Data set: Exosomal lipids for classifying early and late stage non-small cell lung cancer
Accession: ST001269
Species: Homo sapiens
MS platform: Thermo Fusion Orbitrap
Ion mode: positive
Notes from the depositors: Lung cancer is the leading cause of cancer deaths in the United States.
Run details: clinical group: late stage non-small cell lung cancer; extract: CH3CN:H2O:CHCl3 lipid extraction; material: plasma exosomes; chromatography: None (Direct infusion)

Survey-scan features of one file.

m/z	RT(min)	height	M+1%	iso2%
604.354	2.48	8.6e4	-	-
545.367	2.57	8.8e4	-	-
199.169	2.57	8.3e4	-	-
789.620	2.66	8.0e4	-	-
854.584	2.66	7.9e4	-	-
338.342	2.75	5.2e7	0	-
256.263	2.75	5.7e5	-	-
1022.770	2.75	3.6e5	70	-
556.860	2.75	9.2e4	-	-
339.345	2.84	1.2e7	-	-
675.676	2.84	9.4e6	42	9
360.324	2.84	8.3e6	23	2
697.658	2.84	3.5e6	46	11
355.368	2.84	2.9e6	26	-
1000.788	2.84	1.7e6	72	22
310.310	2.84	1.0e6	-	-
321.315	2.84	9.9e5	-	-
340.357	2.84	9.4e5	-	-
284.295	2.84	8.8e5	-	-
723.661	2.84	7.5e5	48	-
366.373	2.84	7.4e5	-	-
282.279	2.84	6.2e5	-	-
411.431	2.84	5.4e5	-	-
376.298	2.84	4.5e5	-	-
745.643	2.84	4.1e5	44	-
369.384	2.84	4.1e5	-	-
312.326	2.84	3.5e5	-	-
674.665	2.84	2.8e5	-	-
986.926	2.84	2.2e5	-	-
358.308	2.84	1.6e5	-	-
995.986	2.84	1.5e5	-	-
1008.908	2.84	1.4e5	-	-
400.378	2.84	1.3e5	-	-
774.528	2.84	1.3e5	-	-
433.331	2.84	7.8e4	-	-
338.342	2.93	4.9e7	0	-
652.418	2.93	2.6e5	-	-
812.615	2.93	1.9e5	-	-
472.275	2.93	9.2e4	-	-
784.585	3.02	5.9e5	-	-
768.590	3.02	9.1e4	-	-
318.218	3.20	1.1e5	-	-
878.729	3.20	9.2e4	-	-
503.887	3.20	8.7e4	-	-
980.278	3.29	8.0e4	-	-
786.601	3.38	1.1e6	-	-
652.418	3.38	2.8e5	-	-
283.282	3.38	9.9e4	-	-
604.354	3.38	7.8e4	-	-
675.676	3.47	3.5e6	49	10
697.658	3.47	1.6e6	44	-
874.786	3.47	8.0e5	-	-
569.460	3.47	2.0e5	-	-
303.305	3.47	9.5e4	-	-
313.199	3.47	8.6e4	-	-
752.546	3.47	8.5e4	-	-
641.627	3.47	8.4e4	-	-
871.758	3.47	8.0e4	-	-
390.249	3.47	7.5e4	-	-
221.170	3.47	7.4e4	-	-
284.295	3.56	6.5e5	19	-
376.319	3.56	2.6e5	-	-
173.449	3.56	2.4e5	-	-
355.340	3.56	2.2e5	-	-
334.310	3.56	2.1e5	-	-
249.185	3.56	1.5e5	-	-
647.645	3.56	1.4e5	-	-
703.708	3.56	1.3e5	-	-
621.629	3.56	1.2e5	-	-
397.387	3.56	1.1e5	-	-
362.339	3.56	1.0e5	-	-
1017.968	3.56	1.0e5	-	-
388.355	3.56	9.0e4	-	-
392.313	3.56	8.3e4	-	-
369.199	3.56	7.7e4	-	-
670.468	3.65	9.6e4	-	-
832.241	3.65	9.4e4	-	-
340.348	3.74	7.7e5	-	-
318.218	3.74	8.4e4	-	-
319.300	3.83	3.6e5	-	-
400.379	3.83	3.0e5	-	-
422.360	3.83	2.6e5	-	-
450.392	3.83	2.0e5	-	-
195.138	3.83	8.4e4	-	-
336.326	3.92	3.7e6	23	-
354.337	3.92	8.8e5	-	-
368.352	3.92	5.7e5	26	-
390.334	3.92	4.4e5	26	-
418.366	3.92	2.0e5	-	-
353.324	3.92	8.7e4	-	-
428.410	4.01	2.1e5	-	-
390.125	4.01	8.9e4	-	-
759.221	4.01	8.8e4	-	-
414.358	4.01	7.6e4	-	-
396.384	4.10	3.9e5	-	-
366.337	4.10	2.3e5	-	-
242.211	4.10	1.5e5	-	-
985.882	4.10	9.7e4	-	-
629.401	4.10	9.4e4	-	-
203.143	4.10	9.1e4	-	-
786.601	4.19	1.2e6	-	-
874.786	4.19	7.7e5	-	-
898.786	4.19	7.2e5	-	-
249.185	4.19	1.9e5	-	-
338.338	4.19	1.4e5	-	-
549.507	4.19	1.2e5	-	-
781.555	4.19	1.0e5	-	-
594.509	4.19	8.7e4	-	-
345.231	4.19	8.3e4	-	-
265.180	4.19	6.8e4	-	-
652.418	4.28	2.5e5	-	-
318.218	4.28	1.0e5	-	-
762.592	4.28	7.7e4	-	-
670.510	4.36	9.4e4	-	-
1210.813	4.36	7.8e4	-	-
702.864	4.72	1.1e5	-	-
318.217	4.81	7.7e4	-	-
548.301	4.81	6.7e4	-	-
420.885	4.90	9.5e4	-	-
556.860	4.99	1.1e5	-	-
488.872	4.99	1.0e5	-	-
980.278	4.99	8.1e4	-	-
908.776	4.99	8.0e4	-	-
850.542	4.99	7.6e4	-	-
711.705	4.99	6.7e4	-	-
809.588	5.08	1.0e5	-	-
251.185	5.08	9.4e4	-	-
669.659	5.08	9.3e4	-	-
1128.315	5.08	9.0e4	-	-
424.282	5.08	8.2e4	-	-
641.627	5.08	6.6e4	-	-
784.585	5.17	5.8e5	-	-
419.775	5.17	1.3e5	-	-
724.592	5.17	1.1e5	-	-
308.134	5.17	9.9e4	-	-
374.098	5.17	9.2e4	-	-
221.170	5.26	9.4e4	-	-
644.420	5.26	8.5e4	-	-
686.656	5.26	7.9e4	-	-
280.097	5.26	7.8e4	-	-
673.589	5.26	7.3e4	-	-
812.616	5.35	1.8e5	-	-
624.847	5.35	1.0e5	-	-
811.669	5.35	9.7e4	-	-
735.573	5.35	8.2e4	-	-
834.754	5.35	7.9e4	-	-
526.361	5.44	1.2e5	-	-
854.584	5.44	8.5e4	-	-
229.216	5.44	8.0e4	-	-
359.204	5.44	7.4e4	-	-
874.786	5.53	7.2e5	-	-
551.381	5.53	9.7e4	-	-
613.370	5.53	9.1e4	-	-
586.378	5.53	8.1e4	-	-
361.241	5.62	1.0e5	-	-
624.236	5.62	1.0e5	-	-
199.169	5.62	7.3e4	-	-
786.601	5.80	1.2e6	-	-
963.906	5.80	1.0e5	-	-
250.178	5.80	1.0e5	-	-
757.448	5.80	9.6e4	-	-
768.537	5.80	8.4e4	-	-
762.592	5.80	8.3e4	-	-
985.882	5.80	8.2e4	-	-
789.620	5.80	8.0e4	-	-
787.669	5.80	7.2e4	-	-
1344.933	5.80	6.9e4	-	-
313.199	5.80	6.0e4	-	-
777.483	5.89	1.2e5	-	-
878.729	5.89	9.0e4	-	-
685.203	5.89	8.1e4	-	-
304.248	5.89	7.9e4	-	-
652.418	5.98	2.4e5	-	-
847.758	5.98	8.4e4	-	-
874.786	6.07	7.6e5	-	-
610.328	6.07	9.9e4	-	-
318.218	6.07	9.0e4	-	-
286.201	6.16	7.3e4	-	-
784.585	6.34	5.5e5	-	-
322.212	6.34	9.7e4	-	-
902.729	6.34	9.2e4	-	-
794.606	6.34	9.1e4	-	-
768.590	6.34	9.0e4	-	-
524.371	6.34	7.0e4	-	-
390.249	6.34	6.9e4	-	-
265.180	6.34	6.2e4	-	-
1094.684	6.43	9.1e4	-	-
879.820	6.43	9.0e4	-	-
687.630	6.43	7.1e4	-	-
269.138	6.52	8.2e4	-	-
673.589	6.52	8.0e4	-	-
433.331	6.52	7.4e4	-	-
338.342	6.61	1.3e7	-	-
812.616	6.61	1.7e5	-	-
313.200	6.61	7.8e4	-	-
249.185	6.79	2.0e5	-	-
463.150	6.97	1.0e5	-	-
221.170	6.97	9.2e4	-	-
225.149	6.97	8.7e4	-	-
871.758	6.97	8.7e4	-	-
